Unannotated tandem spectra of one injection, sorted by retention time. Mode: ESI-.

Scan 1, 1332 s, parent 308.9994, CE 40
mz_values = [116.9954, 120.9499, 132.0766, 135.9802, 153.1109, 169.7885, 172.9722, 177.8530, 188.9971, 195.7770, 205.0001, 210.1237, 236.9704, 239.1052, 254.8944, 255.2777, 297.1028];
intensity_values = [100, 4, 6, 9, 5, 6, 6, 7, 19, 9, 20, 5, 5, 8, 5, 6, 6];

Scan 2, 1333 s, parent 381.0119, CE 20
mz_values = [107.9733, 111.1176, 128.9232, 163.0162, 190.9920, 193.0088, 210.0076, 210.9962, 214.9907, 227.9857, 234.9952, 238.7882, 239.0104, 244.9901, 248.9746, 252.9885, 255.1836, 280.9822, 294.9982, 316.9854, 317.0405, 335.1262, 335.9937, 337.2112, 337.2687, 341.0008, 365.7539, 370.1956];
intensity_values = [11, 12, 10, 50, 100, 66, 25, 14, 16, 22, 84, 7, 20, 14, 91, 20, 59, 42, 8, 81, 7, 7, 60, 16, 41, 14, 9, 7];

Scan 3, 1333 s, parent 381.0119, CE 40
mz_values = [102.0916, 114.8723, 116.0805, 116.9931, 125.0835, 130.0034, 130.0309, 135.0024, 142.9906, 164.0590, 166.9903, 170.8298, 172.8990, 178.8141, 185.8747, 204.9872, 230.2537, 232.7505, 238.9975, 248.1675, 252.9847, 267.8777, 272.9936, 286.1256, 309.2885, 321.0647, 333.3845, 370.9452];
intensity_values = [7, 11, 5, 63, 5, 67, 5, 88, 100, 6, 57, 9, 5, 8, 5, 81, 7, 5, 47, 8, 44, 5, 24, 6, 11, 5, 6, 10];

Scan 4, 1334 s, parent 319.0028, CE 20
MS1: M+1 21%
mz_values = [113.0603, 113.1193, 116.9924, 128.9955, 137.0051, 146.9974, 156.9507, 164.1792, 172.9723, 176.8391, 222.9946, 232.9840, 238.9925, 278.9855, 288.9318, 303.0409, 313.3394];
intensity_values = [60, 4, 38, 100, 74, 51, 13, 13, 20, 11, 13, 10, 29, 34, 4, 9, 4];

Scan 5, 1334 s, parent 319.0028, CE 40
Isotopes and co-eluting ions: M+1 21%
mz_values = [102.1162, 109.1147, 111.9511, 113.8721, 116.9934, 120.9231, 129.8525, 132.9571, 157.2034, 176.2062, 192.9174, 193.8747, 216.2606, 222.8545, 226.7641, 226.9997, 233.9213, 259.9930, 267.7298, 269.2109, 278.2172, 280.9709, 289.2746, 309.1295, 313.0479];
intensity_values = [4, 5, 5, 6, 100, 9, 4, 5, 7, 4, 7, 4, 4, 9, 4, 7, 5, 4, 7, 5, 4, 7, 4, 6, 4];

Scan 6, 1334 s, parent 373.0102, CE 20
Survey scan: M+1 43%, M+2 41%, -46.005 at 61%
mz_values = [109.9771, 126.0119, 137.0614, 165.1477, 178.9947, 185.0037, 193.1203, 216.9872, 217.0081, 218.0692, 220.9949, 225.1753, 228.9882, 229.9321, 242.7749, 246.0524, 248.9966, 255.3164, 256.9846, 264.9875, 273.0003, 292.9835, 299.3237, 299.8658, 309.0186, 328.0088, 332.9775, 333.0029];
intensity_values = [7, 63, 17, 11, 77, 48, 11, 11, 51, 6, 24, 7, 72, 14, 8, 7, 99, 10, 30, 36, 19, 100, 7, 6, 21, 35, 24, 6];

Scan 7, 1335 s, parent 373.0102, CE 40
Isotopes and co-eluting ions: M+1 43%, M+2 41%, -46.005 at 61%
mz_values = [135.9817, 143.9934, 154.9936, 159.1616, 162.0122, 173.0080, 184.8326, 196.1549, 206.9869, 213.9304, 217.0077, 227.8806, 228.9992, 233.9561, 234.1051, 245.2732, 256.8966, 256.9802, 261.2968, 274.8419, 289.0795, 311.0703, 359.8206];
intensity_values = [19, 7, 98, 100, 39, 9, 4, 5, 65, 7, 49, 5, 5, 8, 5, 8, 32, 41, 12, 4, 5, 5, 6];

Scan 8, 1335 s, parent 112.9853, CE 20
mz_values = [105.2099];
intensity_values = [100];

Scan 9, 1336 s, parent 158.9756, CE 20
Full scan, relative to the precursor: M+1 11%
mz_values = [107.8762, 118.1257, 126.9099, 129.8287, 141.8939, 144.0556, 149.0514, 152.9000];
intensity_values = [100, 49, 20, 55, 71, 61, 68, 29];

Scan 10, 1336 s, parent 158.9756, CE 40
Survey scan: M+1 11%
mz_values = [104.0524, 110.0135, 116.9674, 135.9564, 143.9763, 148.9028, 151.9988];
intensity_values = [50, 42, 75, 50, 100, 67, 43];

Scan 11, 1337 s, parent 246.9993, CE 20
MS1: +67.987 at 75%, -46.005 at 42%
mz_values = [116.9978, 117.0198, 126.9213, 128.9980, 138.9980, 139.8760, 140.0199, 145.9899, 148.8774, 150.0761, 154.0848, 154.1970, 160.0099, 164.8262, 165.7962, 167.0121, 184.2301, 194.2283, 198.9485, 198.9989, 199.0401, 199.1087, 205.8715];
intensity_values = [45, 6, 5, 38, 69, 6, 15, 4, 6, 5, 9, 5, 83, 6, 5, 24, 9, 5, 100, 81, 5, 5, 14];

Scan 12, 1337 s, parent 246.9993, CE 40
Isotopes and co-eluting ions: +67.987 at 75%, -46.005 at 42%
mz_values = [142.9919, 143.0172, 160.1662, 160.8555, 164.0841, 168.8995, 178.9164, 193.9909, 199.0057, 202.9141];
intensity_values = [100, 11, 6, 4, 4, 4, 4, 7, 7, 4];

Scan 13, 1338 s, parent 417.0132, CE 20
mz_values = [113.0568, 130.9880, 161.0607, 178.9929, 216.9886, 220.9819, 229.9943, 232.9999, 252.9850, 258.1575, 264.9854, 265.0238, 265.0681, 266.9856, 272.9895, 283.2209, 286.9976, 288.9913, 292.9976, 293.0598, 293.1846, 296.0192, 312.9826, 327.9881, 328.9747, 329.0973, 356.9828, 371.2035];
intensity_values = [66, 43, 24, 19, 34, 10, 21, 23, 51, 9, 37, 32, 13, 43, 31, 20, 22, 33, 100, 53, 13, 36, 24, 10, 18, 39, 41, 53];

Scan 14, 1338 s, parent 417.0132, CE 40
mz_values = [108.9914, 110.9857, 114.9926, 149.8717, 157.0029, 163.1210, 165.0495, 166.9972, 205.7780, 206.9854, 222.9790, 230.9883, 239.0688, 240.9798, 245.0011, 246.7772, 250.9907, 253.1047, 258.7440, 258.9290, 267.9290, 268.9601, 269.0042, 292.0843, 308.9766, 315.9211, 381.0927, 389.2587];
intensity_values = [22, 7, 65, 9, 8, 6, 10, 27, 100, 7, 73, 87, 45, 28, 23, 9, 28, 14, 6, 46, 10, 8, 25, 6, 68, 7, 17, 8];

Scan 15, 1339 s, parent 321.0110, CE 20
mz_values = [123.0042, 132.0926, 164.9956, 180.9726, 186.9961, 192.9866, 216.9841, 218.2078, 233.1804, 240.9867, 245.9711, 265.8388, 277.2549, 280.9860, 283.8249, 297.9861, 302.0129, 311.3095];
intensity_values = [5, 10, 53, 6, 27, 42, 35, 5, 8, 100, 10, 4, 5, 88, 4, 4, 4, 5];

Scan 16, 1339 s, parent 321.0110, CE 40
mz_values = [116.9986, 125.0874, 137.0951, 139.1450, 141.0129, 145.0044, 145.1635, 180.8692, 188.8155, 203.9653, 205.0076, 208.9910, 215.9288, 215.9488, 223.0933, 225.8801, 238.9010, 240.9854, 251.1724, 258.2654, 259.8624, 265.0937, 268.8061, 268.9454, 278.7926, 292.8333, 305.7098, 318.7376];
intensity_values = [10, 8, 7, 10, 100, 7, 6, 6, 6, 6, 97, 10, 28, 10, 7, 6, 8, 62, 6, 15, 6, 5, 13, 9, 16, 7, 8, 38];

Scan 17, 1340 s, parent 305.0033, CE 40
mz_values = [129.8448, 146.1360, 161.0008, 171.7928, 171.8184, 193.0097, 200.8394, 216.9837, 240.8568, 241.9630, 242.9874, 270.9651];
intensity_values = [7, 5, 84, 100, 12, 55, 13, 36, 12, 7, 63, 4];

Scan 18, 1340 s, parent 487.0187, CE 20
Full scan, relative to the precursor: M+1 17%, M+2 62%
mz_values = [113.0247, 128.9949, 172.9995, 193.0858, 199.0994, 202.0732, 213.1169, 215.1229, 222.9955, 226.9946, 228.9739, 256.9891, 279.0103, 293.0013, 302.9824, 305.1001, 309.2730, 322.9915, 343.0001, 350.9487, 358.9749, 362.9875, 385.0125, 386.9853, 387.0103, 426.9836, 447.0224, 468.9729];
intensity_values = [35, 14, 15, 9, 22, 42, 20, 19, 20, 25, 24, 23, 20, 26, 100, 29, 13, 58, 92, 21, 27, 59, 8, 7, 11, 33, 12, 27];

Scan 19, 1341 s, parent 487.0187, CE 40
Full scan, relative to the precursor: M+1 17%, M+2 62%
mz_values = [112.9836, 130.9939, 145.0061, 152.9971, 159.0065, 166.9911, 175.0067, 204.9999, 210.9756, 228.9803, 229.0064, 232.9887, 238.9870, 247.0010, 256.9974, 271.9870, 274.9889, 287.0126, 290.9866, 295.3615, 296.9907, 299.9759, 316.9887, 322.9950, 338.9814, 354.9676, 379.0377, 406.9706];
intensity_values = [38, 66, 76, 54, 59, 80, 26, 100, 58, 78, 53, 62, 22, 56, 96, 44, 18, 38, 27, 20, 57, 47, 84, 76, 60, 90, 26, 90];

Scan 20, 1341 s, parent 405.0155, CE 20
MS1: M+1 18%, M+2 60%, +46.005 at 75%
mz_values = [142.9976, 204.9944, 240.9875, 241.0226, 278.9901, 284.9975, 301.0095, 304.9761, 315.0077, 361.3192, 387.8949, 393.3061];
intensity_values = [21, 7, 100, 8, 6, 26, 20, 17, 28, 4, 4, 17];

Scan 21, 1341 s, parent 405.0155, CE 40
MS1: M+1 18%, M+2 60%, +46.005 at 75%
mz_values = [126.9988, 129.0193, 177.9317, 209.2324, 210.9814, 211.9467, 218.0184, 219.0709, 219.1322, 240.9872, 250.1982, 252.9952, 255.0313, 256.9991, 257.0303, 311.3839, 336.1389];
intensity_values = [13, 13, 14, 8, 10, 4, 4, 8, 5, 100, 18, 41, 11, 54, 6, 5, 5];

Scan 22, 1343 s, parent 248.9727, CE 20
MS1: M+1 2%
mz_values = [122.0613, 169.9222, 174.8195, 190.1987, 203.8561, 221.8073, 248.9716];
intensity_values = [1, 2, 1, 1, 1, 1, 100];

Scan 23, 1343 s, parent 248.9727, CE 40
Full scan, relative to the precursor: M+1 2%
mz_values = [102.4854, 127.6984, 216.8387];
intensity_values = [31, 100, 40];

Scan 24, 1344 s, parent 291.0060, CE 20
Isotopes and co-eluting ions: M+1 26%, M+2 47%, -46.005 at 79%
mz_values = [103.9831, 116.0191, 116.9929, 117.0337, 154.9886, 156.8540, 160.9740, 166.9895, 169.1164, 202.9921, 203.0528, 204.9899, 212.0049, 225.8958, 230.9772, 242.9808, 250.2641, 270.9946, 273.9952];
intensity_values = [5, 6, 100, 4, 47, 7, 29, 61, 4, 93, 4, 35, 5, 5, 31, 28, 5, 32, 6];

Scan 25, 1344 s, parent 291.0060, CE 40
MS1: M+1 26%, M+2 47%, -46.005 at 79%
mz_values = [116.1090, 118.0312, 119.0457, 140.9910, 147.9879, 184.9846, 193.0865, 195.2180, 202.9843, 210.7968, 218.0597, 228.9946, 229.9584, 263.7964, 264.2314, 269.2680, 271.7726, 280.0363, 280.9272];
intensity_values = [7, 5, 43, 100, 7, 5, 6, 8, 41, 4, 8, 11, 4, 7, 13, 13, 13, 4, 7];

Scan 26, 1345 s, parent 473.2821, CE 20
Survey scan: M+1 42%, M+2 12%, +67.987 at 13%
mz_values = [101.0596, 109.0529, 143.0705, 157.0857, 215.1286, 215.1475, 229.7897, 239.2504, 242.1848, 258.9985, 270.9822, 273.0179, 276.9956, 319.9940, 327.3748, 328.9987, 329.9865, 342.9858, 345.0977, 352.9749, 369.1534, 377.2730, 381.1184, 433.0046, 433.0499, 449.4006, 458.7726, 473.2834];
intensity_values = [22, 3, 3, 2, 11, 3, 2, 1, 2, 27, 4, 6, 7, 3, 1, 18, 14, 11, 4, 14, 6, 4, 2, 14, 2, 2, 2, 100];

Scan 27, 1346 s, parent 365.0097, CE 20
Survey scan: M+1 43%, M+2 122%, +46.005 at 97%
mz_values = [108.9931, 147.0799, 154.0373, 170.9298, 172.9539, 204.9881, 227.1046, 227.9857, 239.1457, 239.8100, 239.9984, 240.9862, 245.9987, 253.9646, 257.1808, 260.9751, 262.0513, 265.1061, 276.9853, 278.9814, 282.9806, 289.1978, 290.9030, 298.7410, 307.8267, 337.8238, 345.0032, 347.0687];
intensity_values = [99, 8, 19, 7, 5, 49, 52, 8, 24, 8, 24, 85, 27, 80, 6, 65, 42, 5, 58, 100, 50, 6, 11, 6, 6, 10, 14, 8];

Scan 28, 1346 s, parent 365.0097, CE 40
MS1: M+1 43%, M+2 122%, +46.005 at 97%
mz_values = [120.9890, 124.8542, 149.8504, 152.9949, 153.0233, 155.0357, 157.8885, 159.0010, 178.9894, 211.0972, 219.0818, 222.1077, 231.2942, 248.7319, 249.1714, 250.1046, 257.0473, 257.9845, 272.0994, 277.0041, 278.7505, 321.1581, 327.3623, 331.9958, 340.1196, 357.2652, 358.2362, 360.8237];
intensity_values = [24, 4, 4, 100, 7, 4, 9, 99, 26, 8, 8, 5, 5, 4, 6, 4, 13, 14, 5, 73, 16, 8, 20, 10, 5, 5, 8, 13];

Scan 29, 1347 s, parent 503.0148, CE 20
mz_values = [151.0402, 154.0943, 159.0096, 162.9982, 181.0964, 184.9999, 196.9814, 233.0130, 233.0267, 241.0720, 250.9923, 281.0385, 283.0050, 301.0065, 316.9676, 335.0000, 338.9902, 341.9842, 343.0352, 358.9975, 359.7625, 374.2888, 375.0644, 380.9829, 399.0022, 402.9951, 416.9748, 469.3419];
intensity_values = [17, 36, 19, 19, 22, 41, 64, 28, 25, 34, 24, 65, 38, 46, 64, 39, 100, 33, 20, 20, 16, 20, 39, 23, 31, 43, 32, 35];

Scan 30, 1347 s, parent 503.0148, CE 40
mz_values = [135.0812, 173.9796, 174.1814, 186.9986, 216.9872, 222.9963, 238.9922, 251.9906, 256.9809, 260.7279, 269.9886, 290.9880, 298.9891, 300.2402, 300.7658, 315.0032, 323.9994, 328.9822, 329.0639, 331.9967, 352.8556, 402.9792, 414.9985, 423.0017, 464.0447, 477.3442, 493.8935, 500.7628];
intensity_values = [28, 9, 9, 100, 37, 47, 15, 40, 77, 13, 51, 53, 65, 23, 16, 29, 26, 76, 48, 51, 22, 37, 18, 19, 14, 10, 100, 29];

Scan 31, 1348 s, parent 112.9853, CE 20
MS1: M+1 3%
mz_values = [100.4174, 108.7699];
intensity_values = [100, 83];

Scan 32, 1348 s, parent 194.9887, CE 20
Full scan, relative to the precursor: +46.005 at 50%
mz_values = [102.8776, 107.0293, 111.0883, 114.9394, 120.8505, 126.8863, 129.1512, 131.0925, 137.1264, 141.1329, 151.0423, 155.1006, 157.0596, 158.0017, 158.8029, 160.1352, 163.8367, 166.8454, 181.0573, 183.1783, 187.7761, 188.7964, 189.1095, 190.8610, 191.9384, 193.2290];
intensity_values = [21, 46, 33, 42, 92, 21, 30, 54, 63, 21, 23, 46, 59, 92, 100, 29, 21, 29, 58, 43, 39, 47, 23, 25, 29, 23];

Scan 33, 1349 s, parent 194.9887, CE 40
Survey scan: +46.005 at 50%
mz_values = [115.1479, 116.9954, 118.8916, 122.1228, 126.9138, 134.9529, 147.9710, 164.8038, 187.1662, 192.0733];
intensity_values = [23, 100, 5, 4, 6, 6, 4, 10, 9, 4];

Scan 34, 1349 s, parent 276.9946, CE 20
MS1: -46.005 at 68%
mz_values = [118.1446, 129.9219, 131.0796, 140.9928, 144.9847, 160.0848, 160.8599, 163.0545, 167.8708, 173.0179, 174.9118, 191.8710, 201.8522, 209.0019, 213.0020, 216.9850, 217.0075, 228.9860, 240.0739, 242.7695, 245.2351, 246.0907, 250.2101, 250.2421, 251.1945, 256.9795, 269.9416, 273.3200];
intensity_values = [36, 5, 6, 100, 48, 9, 12, 5, 21, 9, 6, 9, 9, 25, 27, 58, 82, 85, 5, 7, 5, 10, 64, 6, 6, 23, 8, 8];

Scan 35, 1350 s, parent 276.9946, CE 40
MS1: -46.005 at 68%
mz_values = [113.0028, 114.9991, 128.9945, 140.9938];
intensity_values = [50, 26, 24, 100];

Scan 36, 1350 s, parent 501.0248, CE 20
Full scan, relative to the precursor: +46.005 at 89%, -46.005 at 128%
mz_values = [112.9816, 148.9850, 163.0745, 243.0768, 248.9952, 253.9753, 274.9970, 276.9670, 290.9876, 316.9843, 317.0023, 324.9846, 327.1415, 328.9763, 334.9998, 337.0081, 357.2600, 357.9784, 360.9902, 373.0113, 375.9928, 376.9799, 384.9840, 393.0188, 401.0003, 401.9969, 455.0879, 481.0100];
intensity_values = [33, 65, 100, 50, 52, 85, 42, 28, 26, 30, 32, 44, 55, 39, 54, 91, 29, 53, 63, 60, 26, 51, 27, 56, 35, 26, 28, 23];

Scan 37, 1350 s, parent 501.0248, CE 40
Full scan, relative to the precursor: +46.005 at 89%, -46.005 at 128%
mz_values = [113.0582, 157.0046, 190.9907, 198.9943, 199.0171, 223.0052, 226.9875, 228.9911, 230.0013, 230.9930, 239.9934, 240.9932, 251.9279, 260.9902, 267.0083, 276.9874, 277.9863, 284.3520, 284.9854, 287.9806, 326.9884, 329.9960, 330.9909, 337.3168, 340.9825, 356.9975, 412.9887, 421.0325];
intensity_values = [97, 26, 24, 61, 63, 37, 100, 65, 73, 70, 45, 46, 14, 87, 27, 89, 26, 16, 35, 52, 69, 63, 62, 15, 65, 38, 94, 34];

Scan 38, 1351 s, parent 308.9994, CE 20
mz_values = [107.0473, 108.0568, 112.8726, 120.9652, 128.9974, 129.0151, 133.1376, 139.0068, 143.1809, 158.0677, 194.9862, 195.0021, 195.0530, 196.9953, 198.1533, 199.1732, 200.9451, 204.9890, 205.0402, 208.8754, 228.9852, 237.7738, 268.9610, 269.0186, 288.9822, 291.1344, 305.0233, 305.2844];
intensity_values = [55, 6, 6, 6, 59, 44, 6, 99, 6, 15, 50, 100, 8, 9, 5, 62, 6, 78, 6, 9, 74, 8, 88, 65, 75, 9, 6, 9];

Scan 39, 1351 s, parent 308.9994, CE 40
mz_values = [115.0663, 116.9924, 126.0185, 128.9947, 132.9893, 148.9641, 149.0811, 153.1583, 165.1790, 168.9627, 172.1227, 202.7655, 202.9874, 204.1491, 210.0579, 217.0999, 218.0641, 222.1336, 225.0982, 226.0578, 234.9676, 245.8507, 254.3119, 270.7076, 272.1396, 286.3256, 294.2631, 296.0490];
intensity_values = [17, 100, 7, 74, 19, 25, 12, 14, 26, 6, 9, 7, 77, 10, 13, 12, 16, 7, 35, 9, 8, 9, 6, 17, 10, 9, 9, 16];

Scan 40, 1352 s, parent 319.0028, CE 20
mz_values = [112.8871, 114.8500, 125.0595, 129.8367, 134.0175, 159.0078, 162.0209, 170.1669, 170.9891, 171.1571, 182.9913, 189.1836, 194.9825, 195.0444, 199.0014, 202.9892, 203.0181, 234.9942, 250.1816, 259.0023, 262.1332, 269.2281, 270.9791, 278.9878, 298.8067, 298.9984, 299.0656, 314.2609];
intensity_values = [5, 18, 56, 5, 5, 8, 38, 6, 50, 7, 43, 7, 47, 54, 51, 61, 8, 19, 9, 100, 5, 5, 41, 48, 6, 50, 5, 9];

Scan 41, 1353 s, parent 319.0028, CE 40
mz_values = [109.9370, 112.8874, 116.9008, 116.9969, 122.9502, 135.9321, 140.9925, 145.8884, 153.1755, 172.0318, 182.8629, 185.1360, 194.9841, 198.9994, 210.9356, 218.0281, 224.1331, 228.9869, 246.0595, 247.9211, 254.2065, 267.2010, 292.2210, 301.9323, 306.2188, 312.8942, 316.0965];
intensity_values = [4, 6, 6, 39, 6, 5, 16, 35, 10, 6, 5, 5, 100, 69, 6, 10, 6, 42, 5, 6, 5, 4, 5, 35, 5, 7, 8];

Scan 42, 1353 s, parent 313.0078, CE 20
mz_values = [123.0045, 124.0049, 127.0401, 147.0195, 155.1916, 160.9922, 185.0077, 188.9929, 197.1810, 200.1944, 201.0002, 204.2485, 221.8124, 222.9950, 232.9897, 237.2541, 241.2599, 251.1952, 267.2209, 271.1654, 272.2486, 272.8857];
intensity_values = [100, 6, 99, 5, 6, 6, 93, 31, 5, 5, 47, 5, 6, 61, 10, 11, 5, 30, 54, 4, 8, 5];

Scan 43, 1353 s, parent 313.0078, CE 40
mz_values = [100.0817, 110.9161, 116.0118, 121.8693, 146.1454, 148.9070, 171.0389, 175.8280, 176.9989, 196.7658, 201.1696, 208.0033, 211.1528, 212.0336, 223.9769, 228.2009, 238.8687, 242.8399, 248.0534, 249.1214, 249.7310, 260.8458, 261.2277, 265.9069, 269.8788, 277.2448, 285.2030, 307.1095];
intensity_values = [9, 8, 11, 19, 10, 11, 8, 18, 100, 14, 10, 8, 30, 55, 20, 10, 9, 10, 61, 16, 7, 10, 8, 19, 10, 7, 13, 8];

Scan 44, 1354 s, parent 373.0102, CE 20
mz_values = [113.0603, 155.0668, 157.1511, 181.0024, 189.7778, 221.1569, 228.9841, 236.9933, 241.0603, 241.9854, 246.9813, 256.9848, 257.7108, 265.0058, 266.9751, 276.9796, 278.2066, 284.9803, 287.1612, 288.9938, 289.0169, 290.8022, 305.1022, 322.0003, 322.0253, 326.2435, 332.9941, 362.6554];
intensity_values = [35, 55, 5, 38, 23, 36, 92, 62, 9, 24, 28, 21, 4, 33, 100, 48, 6, 19, 4, 17, 73, 17, 7, 27, 5, 5, 32, 5];

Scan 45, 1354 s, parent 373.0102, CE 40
mz_values = [111.0956, 117.1490, 125.0013, 131.0284, 173.9888, 176.9917, 201.1204, 216.9876, 219.1847, 228.9914, 240.1109, 256.9850, 265.1144, 265.2949, 279.8211];
intensity_values = [6, 5, 31, 63, 5, 9, 6, 23, 5, 100, 11, 33, 16, 4, 4];

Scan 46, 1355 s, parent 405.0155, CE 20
mz_values = [114.9984, 164.9978, 202.1422, 214.0073, 222.9894, 228.9944, 236.7991, 237.9947, 240.9926, 241.0463, 241.2952, 251.0094, 254.9861, 256.9869, 260.9919, 261.0070, 281.0433, 319.9194, 344.9821, 384.9713];
intensity_values = [26, 38, 5, 5, 9, 25, 4, 44, 100, 7, 5, 31, 31, 26, 18, 7, 30, 6, 29, 32];

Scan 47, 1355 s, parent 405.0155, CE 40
mz_values = [113.8461, 123.9017, 166.0022, 166.0231, 176.0678, 180.9916, 197.1122, 199.9436, 204.8103, 210.9912, 211.1477, 212.9958, 213.8643, 219.0209, 221.9937, 235.2022, 241.8873, 264.9937, 268.9942, 272.1682, 300.2753, 309.2716, 345.9899, 380.0604, 389.2999, 400.7634];
intensity_values = [8, 5, 31, 9, 6, 34, 5, 5, 5, 12, 6, 33, 9, 33, 5, 4, 16, 100, 5, 4, 5, 13, 39, 4, 5, 4];

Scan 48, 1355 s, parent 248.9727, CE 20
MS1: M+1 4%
mz_values = [166.0290, 180.9590, 244.7997, 248.9727];
intensity_values = [3, 2, 3, 100];

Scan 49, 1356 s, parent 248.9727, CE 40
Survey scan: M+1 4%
mz_values = [112.2677, 113.5162, 113.8536, 134.7067, 144.7826, 146.4286, 226.2917, 242.0014];
intensity_values = [18, 20, 10, 22, 10, 100, 29, 43];

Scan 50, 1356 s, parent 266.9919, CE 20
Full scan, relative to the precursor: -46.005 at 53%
mz_values = [102.8941, 110.9381, 127.0392, 127.0627, 140.1393, 163.1391, 164.8262, 166.9756, 167.8799, 168.1142, 170.8300, 178.1731, 178.9942, 179.0221, 179.0699, 179.1024, 191.9191, 202.2114, 205.1538, 206.9859, 213.9812, 215.8211, 226.9905, 253.9204, 256.9746, 261.2446, 261.3120, 265.2164];
intensity_values = [5, 8, 6, 4, 7, 8, 5, 4, 4, 5, 14, 5, 74, 11, 23, 10, 6, 9, 9, 100, 4, 9, 73, 12, 4, 4, 7, 4];

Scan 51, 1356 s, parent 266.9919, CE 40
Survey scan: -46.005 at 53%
mz_values = [101.9722, 103.0173, 108.9549, 108.9898, 116.9937, 150.8650, 164.9155, 199.8306, 214.0423, 216.1277, 217.1820, 224.9406, 227.0154, 229.0051, 250.9245, 253.2208];
intensity_values = [7, 53, 7, 100, 77, 7, 4, 4, 18, 5, 6, 5, 5, 12, 4, 7];

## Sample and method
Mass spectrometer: Agilent 6560 Ion Mobility
Run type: pooled QC
Method: negative mode, DDA, reversed phase lipidomics
Sample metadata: material: Kidney; chromatography: Reversed phase; Thermo Hypersil GOLD aQ (100 x 2.1mm,1.9um)
Dataset: Hypertonic stress promotes intracellular lipid accumulation via glutamine anaplerosis
Repository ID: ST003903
